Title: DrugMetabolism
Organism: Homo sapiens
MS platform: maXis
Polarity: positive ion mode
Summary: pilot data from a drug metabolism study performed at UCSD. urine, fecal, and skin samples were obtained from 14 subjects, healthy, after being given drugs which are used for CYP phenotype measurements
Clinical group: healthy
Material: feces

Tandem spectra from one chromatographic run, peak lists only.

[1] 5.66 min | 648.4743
strong (>30%): 117.0880 137.1018 175.1309 233.1719 337.1063
medium (5-30%): 99.0747 108.0827 115.0710 118.0892 157.1186 166.1251 204.1566 231.1599 234.1835 253.1900 262.1945 291.2149 291.7206 293.1990 338.1056 645.5032 646.3823

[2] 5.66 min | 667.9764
strong (>30%): 117.0864 215.1460 244.1670 389.2547 665.4342 666.4641 667.9761
medium (5-30%): 108.0811 125.0662 131.1031 165.0835 186.1058 206.1289 209.0808 221.1144 233.1712 337.1057 353.0873 360.2526 445.3207 584.2236 643.5955

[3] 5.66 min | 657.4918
strong (>30%): 117.0867 157.1017 175.1334 186.1231 215.1477 244.1656 273.1849 389.2461
medium (5-30%): 87.0370 233.1747 234.1772 235.1631 291.2188 302.2133 338.1104 371.2397 447.2934 505.3384 563.3706 564.3785 621.4172 657.4832

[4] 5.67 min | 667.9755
strong (>30%): 117.0845 215.1453 337.1108 338.1117 351.2230 665.4355 665.4806 666.4050 666.4456 667.9804
medium (5-30%): 157.0948 244.1667 273.1784 311.2068 365.1425 383.2441 388.8120 438.3253 608.3826 622.7936 643.5945 664.4553

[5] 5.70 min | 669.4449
strong (>30%): 667.7866 669.4490
medium (5-30%): 117.0864 298.0646 302.7101 303.2115 311.1227 322.2233 327.0998 370.8167 429.9298 486.6573 524.4082 621.4194 627.3058 629.8912 645.5762 662.4004 666.4459 667.1888 667.4538
weak (<5%): 137.1011

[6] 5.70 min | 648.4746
strong (>30%): 337.1043
medium (5-30%): 87.0398 108.0811 115.0711 117.0855 137.1003 157.1163 166.1265 173.1095 175.1321 195.1429 204.1482 233.1826 291.2099 292.2387 338.0995 349.2580 425.3223 483.3598 645.4883
weak (<5%): 262.2008 505.3311

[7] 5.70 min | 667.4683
strong (>30%): 665.4340 667.4597
medium (5-30%): 99.0795 101.0919 175.1281 186.1267 213.1137 233.1826 247.8483 313.2186 337.1001 338.1066 352.1365 370.8156 380.3328 388.2259 497.3406 498.3689 644.5207 663.4539 664.4833 665.5125

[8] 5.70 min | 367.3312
strong (>30%): 365.1352
weak (<5%): 367.3340

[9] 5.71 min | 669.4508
strong (>30%): 667.4606 667.7913 669.4447
medium (5-30%): 115.0669 117.0861 233.1743 273.1836 353.1235 365.1591 430.0938 447.2921 485.4637 505.3622 521.4275 571.4632 650.7971 659.9948 665.5582 666.4553 667.3757 667.5549 667.6938

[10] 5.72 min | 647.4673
strong (>30%): 175.1286 337.1042
medium (5-30%): 87.0372 108.0800 115.0732 117.0849 137.1079 157.1181 166.1267 171.0127 195.1495 224.1704 233.1727 234.1780 291.2149 309.2331 338.1062 349.7535 367.2559 398.2854 642.8861 645.4918

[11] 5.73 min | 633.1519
strong (>30%): 633.1478
medium (5-30%): 371.1022 373.0933
weak (<5%): 87.0389 117.0832 175.1342 207.1275 225.0606 285.0047 297.0821 299.0628 301.0565 355.0779 356.0722 357.0717 372.1029 373.0613 374.1017 447.1190 630.3808 630.8932 631.4166

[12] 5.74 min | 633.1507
strong (>30%): 633.1502
medium (5-30%): 87.0396 356.0710 357.0667 371.1001 372.1021 373.0957
weak (<5%): 117.0866 175.1287 225.0600 227.0432 268.0036 286.0147 287.0062 299.0809 301.0570 355.0700 358.0638 374.0952 629.4537 630.3989 630.9138

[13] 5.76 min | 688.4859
strong (>30%): 186.1214 215.1435 244.1659 273.1866 302.2058
medium (5-30%): 101.0948 117.0845 157.0987 233.1719 255.1509 302.7074 337.1060 360.2487 389.2514 429.2836 447.2954 505.3522 524.9130 563.3769 621.4280 685.4294 686.4381

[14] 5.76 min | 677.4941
strong (>30%): 108.0801 117.0873 157.1192 175.1303 233.1757 291.2183 337.1075 365.1362 366.1375
medium (5-30%): 87.0380 99.0744 137.1047 166.1259 195.1221 204.1481 262.2036 338.1088 491.1301 541.4034 674.4050 674.4480 675.2811

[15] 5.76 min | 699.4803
strong (>30%): 699.4777
weak (<5%): 101.0635 115.0766 186.1204 215.1338 233.1753 255.2006 291.2156 311.2937 331.2282 384.9484 395.1332 514.0872 518.8346 534.1613 544.6854 571.0342 622.3448 634.3383 696.4614 696.9288 697.4868

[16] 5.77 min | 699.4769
strong (>30%): 699.4756
medium (5-30%): 117.0883
weak (<5%): 97.0593 175.1302 177.1203 215.1388 244.1644 360.2604 389.2549 447.2911 505.3383 619.2986 621.4233 631.9744 639.4451 648.9250 667.4568 688.4838 696.9214 696.9888 697.4131 697.4855

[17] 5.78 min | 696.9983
strong (>30%): 175.1248 186.1207 206.1327 211.0440 214.9868 215.1407 233.1759 233.2169 273.1820 309.2226 331.2197 337.0999 432.6735 447.2925 505.3296 645.0634 662.1627 663.9095 675.4962 688.9889 694.4113 697.0056

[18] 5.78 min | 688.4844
strong (>30%): 117.0863 157.1016 175.1309 186.1210 215.1448 233.1745 244.1645 621.4199
medium (5-30%): 99.0739 185.1133 273.1934 291.2140 302.2128 302.7129 331.2233 331.7313 389.2578 447.2946 505.3153 505.3428 563.3819 679.4645

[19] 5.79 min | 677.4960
strong (>30%): 108.0813 117.0875 137.1038 166.1243 175.1314 204.1505 233.1741 291.2155 337.1033 365.1385
medium (5-30%): 87.0389 99.0758 115.0697 118.0914 157.1222 262.1943 263.1963 309.2249 320.7415 338.1087 349.2652 367.2691

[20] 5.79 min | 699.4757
strong (>30%): 699.4778
weak (<5%): 186.1254 193.1101 215.1483 244.1604 272.0571 273.1837 303.8951 313.2032 327.1123 447.3030 470.9993 534.8502 563.3676 684.3240 693.7456 696.4208 696.5063 696.9255 696.9982 697.4099 697.4993

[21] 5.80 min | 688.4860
strong (>30%): 117.0854 175.1303 186.1223 215.1434 233.1754 244.1673 273.1869 389.2518
medium (5-30%): 81.0239 99.0761 115.0723 157.1033 185.1141 206.1338 214.1337 302.2073 331.2077 447.2924 503.3170 505.3354 621.4208 688.4842

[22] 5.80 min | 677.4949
strong (>30%): 108.0824 117.0879 137.1038 175.1302 204.1548 233.1736 262.1937 337.1066 365.1358
medium (5-30%): 87.0371 101.0905 115.0722 157.1155 166.1276 195.1470 234.1820 291.2146 349.2642 366.1364 425.3066 599.4357 674.9114

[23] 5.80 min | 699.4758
strong (>30%): 699.4785
weak (<5%): 109.0803 115.0746 175.1348 186.1233 234.1928 265.0997 311.2996 331.2264 383.1750 499.0494 504.3257 563.3734 621.4094 655.9021 662.5872 693.1873 695.9421 696.4166 696.9290 697.0067 697.4936

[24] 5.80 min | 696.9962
strong (>30%): 81.0242 99.0746 139.0648 175.1335 195.1398 197.1097 272.1780 307.2719 409.0416 428.1698 447.2928 563.3631 621.4181 655.0535 674.2724 688.9908 689.4966 690.8611 693.4984 695.3975 695.4398 696.9917

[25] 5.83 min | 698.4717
strong (>30%): 698.4686
medium (5-30%): 117.0829 157.1208 186.1211 214.1360 243.1628 244.1665 265.1021 275.1108 276.1555 319.1530 337.1027 339.2073 360.7640 369.2727 382.1349 487.3461 661.0344 679.0648 695.4340 695.9758 696.9134

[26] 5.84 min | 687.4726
strong (>30%): 117.0861 185.1160 684.4527 684.9568
medium (5-30%): 81.0238 115.0733 186.1209 195.1492 215.1448 233.1532 243.1558 244.1639 272.1746 273.1806 387.2435 389.2567 447.2961 524.4059 524.9164 525.4142 685.4390 685.9384

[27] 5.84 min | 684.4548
strong (>30%): 684.4557
medium (5-30%): 87.0378 115.0715 156.0977 157.1168 173.1150 175.1282 186.1245 195.2057 214.1375 243.1476 273.1918 330.2274 349.9911 365.1391 387.2327 445.2767 561.3503 583.7084 621.4145 627.7225 637.4286

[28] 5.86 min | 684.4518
strong (>30%): 684.4560
medium (5-30%): 131.1044 169.0841 178.0181 186.1642 215.1432 230.9084 233.1533 315.0360 316.1971 320.2372 338.1138 447.3259 496.3371 532.8809 567.9826 654.3301 667.7845 681.5980 681.7101 682.4888 682.6210

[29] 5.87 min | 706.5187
strong (>30%): 108.0821 117.0881 157.1213 166.1260 175.1342 233.1757 262.1939 365.1337
medium (5-30%): 99.0763 146.1083 176.1336 200.1152 224.0690 273.1932 291.2106 323.0913 349.2245 366.1458 445.3253 570.9681 702.9678 703.5430

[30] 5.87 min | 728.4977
strong (>30%): 728.4987
medium (5-30%): 123.0393 177.0995 195.1420 216.1393 224.1581 237.1214 273.2035 293.2045 320.2383 328.7581 337.1083 337.9229 387.1907 450.3523 473.8746 599.2115 661.4461 689.7242 721.6332 724.9824 726.5300

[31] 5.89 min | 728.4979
strong (>30%): 728.4939
medium (5-30%): 186.1219 337.1077
weak (<5%): 83.0820 137.1017 157.1006 166.1280 175.1325 273.1795 353.2354 407.2990 447.2917 623.7724 661.9050 679.4415 685.4166 715.5183 724.9941 725.4949 725.5537 726.0241 726.5139

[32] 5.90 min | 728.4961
strong (>30%): 728.4983
medium (5-30%): 337.1051
weak (<5%): 81.0211 117.0852 157.1192 175.1311 186.1196 198.1145 206.1365 233.1703 244.1941 274.1973 365.1487 369.2579 505.3238 530.1751 563.3907 659.0378 679.4557 718.0130 725.9742 726.4249

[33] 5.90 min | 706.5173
strong (>30%): 117.0857 175.1314 204.1523 233.1742
medium (5-30%): 99.0742 108.0804 115.0664 137.1050 157.1162 166.1250 195.1468 262.1980 291.2130 291.7133 309.2228 320.2400 337.1000 349.2541 365.1313 407.3082 425.3103 703.4564

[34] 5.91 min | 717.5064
strong (>30%): 117.0866 157.1004 157.1152 175.1307 186.1234 215.1441 244.1662 273.1873 302.2085 389.2519 505.3410
medium (5-30%): 81.0265 99.0741 166.1255 185.1152 214.1335 233.1736 331.2260 447.3102 563.3786 621.4257 679.4543

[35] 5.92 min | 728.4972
strong (>30%): 728.4958
weak (<5%): 101.0851 117.0832 157.1002 166.1244 175.1287 185.1155 186.1207 196.1320 233.1763 244.1700 337.1114 338.1216 447.2917 476.3313 505.3272 564.3771 677.4468 726.0261 726.4318 726.4880 726.5304

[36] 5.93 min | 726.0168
strong (>30%): 99.0795 101.0902 117.0854 157.0955 157.1275 159.1394 169.0261 206.1400 245.1656 255.1775 331.2289 337.1082 339.2059 387.2275 447.3011 505.3307 621.4154 677.2047 723.5286 724.2535 724.3871 726.0198

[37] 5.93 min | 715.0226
strong (>30%): 99.0733 115.0717 117.0868 157.1031 175.1319 186.1200 215.1433 233.1744 235.1619 244.1643 273.1865 302.2052 331.2109 389.2502 447.2933 505.3377 563.3803 679.4572
medium (5-30%): 185.1139 264.1850 272.1816 677.4515

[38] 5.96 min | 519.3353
strong (>30%): 291.1110 347.1768 403.2392 459.3007
medium (5-30%): 119.0699 155.0751 227.0902 235.0517 240.9546 263.9572 268.0035 290.8517 292.1224 292.1568 323.1865 348.1795 387.0308 404.2461 421.2565 452.1888 460.3055 482.2877

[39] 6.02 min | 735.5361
strong (>30%): 99.0738 108.0793 117.0862 157.1185 175.1312 204.1544 233.1734
medium (5-30%): 101.0916 115.0669 137.0994 166.1246 167.1286 176.1332 195.1463 262.2000 291.7210 292.2195 349.2553 541.3680 579.4019 733.5227 735.5428

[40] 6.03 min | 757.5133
strong (>30%): 757.5158
medium (5-30%): 175.1310 754.4908
weak (<5%): 117.0831 118.0891 157.0982 176.1356 186.1124 233.1780 245.1640 267.1787 337.0999 360.7609 409.2663 427.7968 447.2911 670.0851 737.1597 750.9763 753.5029 754.0161 755.0365

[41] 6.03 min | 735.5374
strong (>30%): 117.0859 137.1014 175.1285 204.1497 233.1730 262.2018 291.2129
medium (5-30%): 87.0415 99.0737 108.0813 115.0753 157.1152 166.1265 195.1484 224.1702 234.1742 267.1790 320.2373 367.2646 425.3078 541.3920 732.5316

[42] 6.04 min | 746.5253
strong (>30%): 99.0764 115.0710 117.0863 157.1006 175.1309 186.1213 215.1445 233.1738 244.1651 273.1874 505.3257 563.3804 737.4980
medium (5-30%): 101.0917 206.1354 270.7086 302.2026 302.7114 331.2209 389.2678 679.4589 744.8550

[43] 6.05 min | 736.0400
strong (>30%): 87.0385 99.0753 108.0815 115.0722 117.0874 137.1019 175.1315 233.1727 291.2139
medium (5-30%): 133.0815 157.1179 166.1261 176.1377 195.1465 204.1507 234.1947 251.1876 262.1926 291.7193 367.2693 407.2995 425.3167

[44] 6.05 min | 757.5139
strong (>30%): 757.5172
weak (<5%): 125.0202 175.1328 215.1438 302.2207 311.2131 337.0993 380.2533 390.2550 505.3277 523.7730 532.8397 563.3994 607.9950 621.4329 721.1041 737.4997 750.2786 753.4882 754.4968 755.5356 755.9495

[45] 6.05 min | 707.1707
strong (>30%): 707.1679
medium (5-30%): 223.0590 355.0695 356.0691 371.1017 373.1018 447.1170
weak (<5%): 225.0599 281.0515 285.0114 297.0804 298.0788 299.0609 357.0693 357.2674 358.0660 359.0313 372.1027 430.0934 431.0853 432.0841 448.1146

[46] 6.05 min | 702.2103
strong (>30%): 223.0628 297.0784 299.0605 355.0707 356.0692 371.1032 372.1031 373.1081 429.0875 445.1189 446.1237
medium (5-30%): 149.0367 225.0434 281.0547 286.0028 301.0580 357.0635 359.0296 360.0171 361.0356 431.0926 447.1191

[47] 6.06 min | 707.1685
strong (>30%): 707.1682
medium (5-30%): 355.0675 357.0670 359.0288 365.1357 371.1024 372.1001 373.0923 447.1181
weak (<5%): 117.0875 137.0986 299.0549 299.0825 300.0684 356.0729 358.0642 360.0378 361.0244 429.0911 431.0813 448.1165 521.1414

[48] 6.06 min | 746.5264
strong (>30%): 81.0262 115.0722 117.0866 157.1178 175.1314 186.1202 215.1453 233.1721 243.1581 244.1659 273.1888 302.2060 387.2347 389.2476 447.3009 505.3395 563.3760 621.4227
medium (5-30%): 157.1017 185.1155 331.2235 679.4692

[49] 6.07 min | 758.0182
strong (>30%): 758.0196
medium (5-30%): 756.5109
weak (<5%): 115.0704 186.1222 294.9630 302.1833 302.2071 302.7068 337.1029 390.2563 447.8121 563.3705 728.6602 746.5355 747.0390 752.4149 754.0671 754.3210 754.4794 755.0271 755.5027 756.0345

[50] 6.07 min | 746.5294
strong (>30%): 101.0893 115.0697 117.0856 157.0987 175.1310 186.1223 215.1446 233.1718 244.1642 273.1854 302.2080 447.2988
medium (5-30%): 157.1223 214.1341 243.1592 272.1791 360.2459 360.7542 505.3374 563.3763 621.4153 679.4512

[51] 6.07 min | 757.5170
strong (>30%): 757.5188
weak (<5%): 87.0419 99.0762 99.0873 117.0897 175.1271 185.1126 186.1220 291.2164 302.2049 337.0836 337.1210 488.3513 627.5206 707.6675 735.0211 737.8197 753.1812 753.4924 754.4897 755.0416 755.5474

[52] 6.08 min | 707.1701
strong (>30%): 707.1667
medium (5-30%): 294.1961 299.0583 356.0704 356.4249 357.0552 365.1363 366.1387 373.0928 429.0883 447.1105 634.8510
weak (<5%): 186.9765 209.0205 211.0071 225.0649 227.1064 238.0312 298.0890 357.2612 372.1096 432.0925

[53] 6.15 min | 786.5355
strong (>30%): 786.5432
medium (5-30%): 87.0172 108.0795 137.0990 186.1210 215.1432 365.1354 389.2688 391.2987 445.2739 450.7620 506.3446 597.1889 677.4433 700.3907 709.1870 713.8994 743.7677 779.6000 783.5282 784.2023 784.5085

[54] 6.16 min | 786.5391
strong (>30%): 786.5390
medium (5-30%): 337.1098 338.1072 365.1352 783.5464 783.8801 784.0526 784.5590
weak (<5%): 173.1175 194.1129 204.1573 214.1340 273.1957 358.1625 366.1404 367.0895 445.8407 450.1045 505.3322 621.4389 720.7065 743.0172

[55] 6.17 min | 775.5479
strong (>30%): 117.0854 175.1323 186.1212 233.1709 244.1642 273.1804 360.2461 389.2572 447.3018 563.3726 621.4186
medium (5-30%): 101.0915 157.0989 157.1197 185.1135 215.1579 302.2095 331.2242 331.7356 503.3199 505.3336 619.3982

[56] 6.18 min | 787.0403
strong (>30%): 787.0403
medium (5-30%): 785.5316
weak (<5%): 175.1300 206.1335 273.1825 313.1982 331.7544 337.1044 351.2339 366.1435 389.2508 427.7856 505.3445 578.1542 621.3989 679.4534 692.4199 717.3870 736.3601 764.1924 764.4113 784.5560

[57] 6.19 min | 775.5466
strong (>30%): 117.0868 157.1190 175.1286 186.1219 215.1451 233.1723 244.1639 273.1860 302.2071 563.3800 679.4665
medium (5-30%): 101.0900 115.0713 302.7101 331.2134 360.2484 389.2514 447.2964 503.3132 621.4226 737.5088 771.5208

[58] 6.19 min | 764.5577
strong (>30%): 99.0765 117.0876 137.1022 166.1254 175.1303 204.1512 233.1727 262.1977
medium (5-30%): 108.0794 115.0724 157.1131 195.1447 234.1812 291.2131 291.7234 320.2364 320.7390 367.2688 407.2983 425.3155 541.3990 657.4804

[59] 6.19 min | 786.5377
strong (>30%): 786.5378
medium (5-30%): 784.5510
weak (<5%): 117.0864 118.0913 175.1314 183.0046 218.1170 225.1094 233.1706 255.0051 273.1840 285.0888 365.2836 398.7586 443.0679 679.4580 737.4914 775.5488 776.0413 783.5497 783.6195 784.0582

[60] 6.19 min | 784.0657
strong (>30%): 87.0389 108.0812 186.1226 244.1642 331.7364 360.2666 365.1310 447.3010 503.3202 781.5966 784.0581
medium (5-30%): 81.0295 157.0976 302.2017 419.3141 465.2422 524.4608 597.2111 679.4596 737.5112 778.4547 781.0179

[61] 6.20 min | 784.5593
strong (>30%): 157.1224 185.1085 186.1208 206.1384 215.1544 244.1772 273.1666 359.1857 360.2514 365.1369 366.1395 389.2530 398.7705 423.3563 563.3835 604.4105 654.3610 679.4604 767.5354 769.2219 774.7604 784.5543

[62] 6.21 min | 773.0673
strong (>30%): 175.1308 186.1233 215.1438 244.1644 273.1852 302.2090 447.2953 505.3330 679.4580 737.5096 771.5226
medium (5-30%): 101.0909 115.0714 117.0863 233.1795 291.2188 331.2315 360.2443 389.2590 561.3583 563.3835 621.4249

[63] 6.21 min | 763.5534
strong (>30%): 108.0819 115.0717 117.0874 137.1053 166.1268 175.1315 204.1512 233.1732 262.1945 291.2171
medium (5-30%): 99.0755 101.0878 157.1221 158.1218 173.1170 176.1337 195.1483 224.1658 320.7364 337.0969 367.2697 599.4302
